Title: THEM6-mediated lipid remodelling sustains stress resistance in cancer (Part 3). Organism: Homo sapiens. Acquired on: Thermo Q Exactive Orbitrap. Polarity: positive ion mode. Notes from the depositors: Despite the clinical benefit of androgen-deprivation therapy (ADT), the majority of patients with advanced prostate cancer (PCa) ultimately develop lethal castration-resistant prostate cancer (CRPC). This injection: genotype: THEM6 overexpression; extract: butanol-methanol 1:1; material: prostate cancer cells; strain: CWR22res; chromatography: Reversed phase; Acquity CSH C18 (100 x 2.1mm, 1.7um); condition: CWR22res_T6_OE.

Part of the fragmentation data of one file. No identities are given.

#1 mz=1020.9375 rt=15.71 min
71.085 80
83.874 67
132.823 80
133.172 70
211.787 76
212.022 91
359.666 89
365.280 88
396.262 89
675.651 100

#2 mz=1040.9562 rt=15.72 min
85.910 32
87.992 32
375.999 38
741.669 100
909.105 50

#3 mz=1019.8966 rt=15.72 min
220.241 8
314.895 9
345.828 8
526.113 8
562.230 9
576.051 10
737.640 9
1019.889 100

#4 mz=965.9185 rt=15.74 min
74.994 27
274.904 38
282.174 34
397.139 33
494.785 39
535.120 38
580.534 36
664.625 37
691.646 67
692.645 100
846.759 41

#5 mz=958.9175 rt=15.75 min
71.929 35
82.076 38
308.112 42
344.383 42
452.140 50
640.614 65
659.626 100
683.354 50
842.114 60

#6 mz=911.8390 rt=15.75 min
178.055 14
256.800 15
524.585 16
652.756 15
911.833 100

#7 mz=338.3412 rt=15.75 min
91.293 6
142.948 100
338.342 15

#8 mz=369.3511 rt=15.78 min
63.912 7
65.039 7
109.101 10
135.116 11
147.116 19
149.131 11
161.132 21
214.217 8
229.816 9
273.259 9
369.351 100

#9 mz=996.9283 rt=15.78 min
174.869 80
603.222 92
675.327 100

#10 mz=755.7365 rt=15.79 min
68.940 26
173.938 41
249.054 32
251.316 27
276.157 33
369.350 59
370.354 79
371.357 100
372.358 40
683.567 37
706.770 47

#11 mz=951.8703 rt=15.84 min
103.945 5
347.893 6
565.517 9
566.519 12
641.135 6
664.625 9
678.643 20
732.076 6
951.868 100

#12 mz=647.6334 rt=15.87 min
78.887 65
114.097 85
120.008 96
161.009 100
164.107 78
381.718 97

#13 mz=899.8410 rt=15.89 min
70.041 9
112.067 9
148.042 9
353.983 10
500.240 13
899.841 100

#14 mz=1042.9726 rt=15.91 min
171.942 11
280.854 14
339.236 14
410.842 13
603.527 20
617.539 17
631.561 50
715.654 64
743.692 100

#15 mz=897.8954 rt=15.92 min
71.085 83
85.000 41
117.892 42
242.119 46
311.926 43
330.031 47
456.875 55
623.617 100
624.623 95
873.851 68
876.707 57

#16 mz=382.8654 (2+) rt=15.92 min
72.324 5
91.294 5
96.410 5
102.663 6
105.978 5
106.441 5
136.990 5
142.948 13
160.656 5
164.929 50
218.880 5
262.906 22
266.877 23
284.888 100
327.502 7
348.526 7
382.867 6
481.132 7
636.769 7
686.075 6
724.535 6
725.836 7

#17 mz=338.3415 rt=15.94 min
111.080 4
127.879 4
142.948 100
296.114 4
321.314 8
338.341 22

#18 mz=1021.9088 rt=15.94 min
111.875 8
342.380 8
361.138 8
411.224 8
483.845 9
546.477 8
618.259 11
757.407 10
1021.910 100

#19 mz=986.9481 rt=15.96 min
76.941 69
109.847 65
343.822 74
486.197 80
631.138 81
687.652 100
839.433 83

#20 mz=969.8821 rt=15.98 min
307.068 11
350.681 11
772.992 13
965.771 12
969.878 100

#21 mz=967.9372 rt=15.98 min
82.105 68
84.026 62
404.376 81
503.146 72
553.514 96
580.527 100
892.702 98

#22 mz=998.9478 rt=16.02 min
69.930 65
72.896 69
87.090 67
98.063 73
194.980 79
359.419 100
446.494 87

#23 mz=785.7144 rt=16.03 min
63.050 20
95.080 22
113.887 21
204.911 19
629.590 22
785.707 100

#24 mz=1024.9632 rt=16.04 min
85.101 100
97.044 66
126.854 62
134.918 57
223.269 59
295.282 72
380.852 58
395.873 65
525.143 84
556.495 76
584.289 71
628.322 69
677.667 83
717.853 72
952.607 68

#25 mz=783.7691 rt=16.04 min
147.116 18
298.138 20
369.350 43
370.354 100
371.356 90
372.361 27
398.153 19
609.800 20

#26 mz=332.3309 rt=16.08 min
58.950 2
79.965 3
88.947 3
91.054 4
149.059 23
179.953 3
240.267 4
274.113 4
278.221 3
332.330 100

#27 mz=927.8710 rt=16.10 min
125.166 7
163.110 8
272.258 9
322.919 8
586.818 10
927.869 100

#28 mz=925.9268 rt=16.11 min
71.085 67
160.186 41
195.947 38
500.747 45
623.637 55
651.653 100
652.659 83

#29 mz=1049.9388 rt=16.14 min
229.104 17
471.063 17
750.319 23
1049.938 100

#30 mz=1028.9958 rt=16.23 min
148.113 63
429.486 70
601.793 67
696.169 73
716.307 71
729.705 100
869.133 74

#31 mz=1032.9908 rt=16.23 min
82.461 96
105.309 100
120.236 93
121.045 85
148.146 95
224.570 93
279.752 92

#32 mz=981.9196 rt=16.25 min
69.593 8
88.367 9
89.177 8
91.292 13
103.230 9
118.015 9
237.272 8
981.910 100

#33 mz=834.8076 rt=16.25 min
147.116 11
169.177 13
369.018 12
369.351 100
464.285 13

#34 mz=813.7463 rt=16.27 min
135.039 69
254.062 76
255.010 70
366.723 100
390.342 77
474.317 66
485.825 78
494.830 83

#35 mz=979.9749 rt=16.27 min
70.907 40
111.147 41
185.150 51
515.951 50
705.693 75
706.706 100

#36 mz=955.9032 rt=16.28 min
70.914 13
88.043 15
122.011 14
147.100 14
198.067 14
214.203 15
264.001 13
475.435 16
501.343 16
536.737 16
921.774 19
941.559 16
955.898 100

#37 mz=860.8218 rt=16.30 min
78.028 25
140.124 30
204.948 28
369.350 100

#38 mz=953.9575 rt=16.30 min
70.055 52
71.085 55
85.101 72
191.890 62
256.103 63
436.747 62
679.682 68
680.685 100

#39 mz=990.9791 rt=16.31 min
121.929 79
321.793 69
373.887 91
397.108 79
507.251 77
579.566 89
649.719 80
703.937 80
858.681 79
861.744 83
886.559 100
913.655 81

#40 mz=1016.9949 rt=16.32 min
71.019 53
74.084 59
250.949 76
350.240 79
542.683 100

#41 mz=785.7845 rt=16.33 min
255.886 47
326.874 49
369.351 76
370.356 95
371.355 100
392.696 53
455.177 50
467.503 45
469.908 47

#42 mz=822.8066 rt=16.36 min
60.964 15
96.068 14
135.145 13
209.241 13
301.289 31
369.349 100
383.366 34
515.155 19
539.505 14
672.918 17
758.217 17
783.931 15

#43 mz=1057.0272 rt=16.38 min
326.953 58
757.734 100
827.668 65
867.330 74

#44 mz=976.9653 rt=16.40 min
69.038 66
82.116 82
230.256 71
638.307 100
691.411 86
691.646 97
766.067 79
879.034 81
932.598 85

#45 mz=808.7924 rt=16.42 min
75.108 21
116.884 30
310.976 29
369.351 100
574.407 31
778.259 33

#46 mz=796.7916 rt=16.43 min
70.987 28
74.028 25
108.975 27
152.855 31
166.217 30
199.788 30
348.726 37
352.886 29
369.350 100
383.363 66
598.958 34
599.594 42
652.761 32
766.932 32
767.816 33

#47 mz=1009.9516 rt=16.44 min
77.076 12
123.058 14
151.034 14
232.032 14
242.830 14
286.035 16
625.786 15
1009.944 100

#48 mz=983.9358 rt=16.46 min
141.154 17
232.110 16
263.194 19
400.233 21
592.621 19
895.795 22
963.585 19
983.935 100

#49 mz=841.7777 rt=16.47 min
71.987 26
133.007 31
251.872 34
284.755 31
409.443 33
473.427 33
523.129 32
529.286 32
619.523 34
841.765 100

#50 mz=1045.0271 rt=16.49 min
270.759 81
388.288 80
535.894 85
771.754 100

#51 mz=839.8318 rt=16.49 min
128.886 31
172.189 32
250.304 38
354.205 34
369.348 51
370.353 100
371.356 63
436.346 35
477.744 35
611.529 45
674.552 40

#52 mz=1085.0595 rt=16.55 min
97.102 52
191.907 46
209.235 35
230.282 47
357.181 41
393.693 42
785.770 100

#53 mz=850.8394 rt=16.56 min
173.015 17
299.990 19
327.228 18
369.350 100
383.364 54
420.699 24
559.018 24

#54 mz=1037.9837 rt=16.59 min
132.913 12
150.953 13
271.131 12
853.928 15
1037.974 100

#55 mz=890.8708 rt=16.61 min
61.886 7
130.141 6
369.350 100
843.400 10

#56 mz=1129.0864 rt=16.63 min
128.086 72
290.767 65
394.828 71
426.272 69
566.082 72
829.789 100
968.995 79
996.414 86

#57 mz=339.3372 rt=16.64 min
84.081 23
127.858 5
142.948 45
292.302 4
339.336 100

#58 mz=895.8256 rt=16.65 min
74.911 68
96.270 71
164.660 100

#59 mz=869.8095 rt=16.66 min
363.708 25
474.717 23
501.463 24
869.813 100

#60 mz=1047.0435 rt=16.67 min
79.014 28
116.040 26
124.920 27
132.987 31
291.038 36
336.158 30
379.668 30
494.149 33
550.619 31
737.587 32
773.766 100

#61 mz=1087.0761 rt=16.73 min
81.070 69
99.941 65
103.943 53
300.711 59
523.480 64
543.287 78
557.861 67
813.800 100
1084.992 71

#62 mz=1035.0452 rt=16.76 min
112.894 23
249.105 25
443.956 25
446.219 26
621.618 35
657.326 28
761.764 100
857.986 30
919.219 28
973.414 29

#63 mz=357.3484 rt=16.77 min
83.989 7
283.065 7
312.716 8
339.339 18
357.346 100
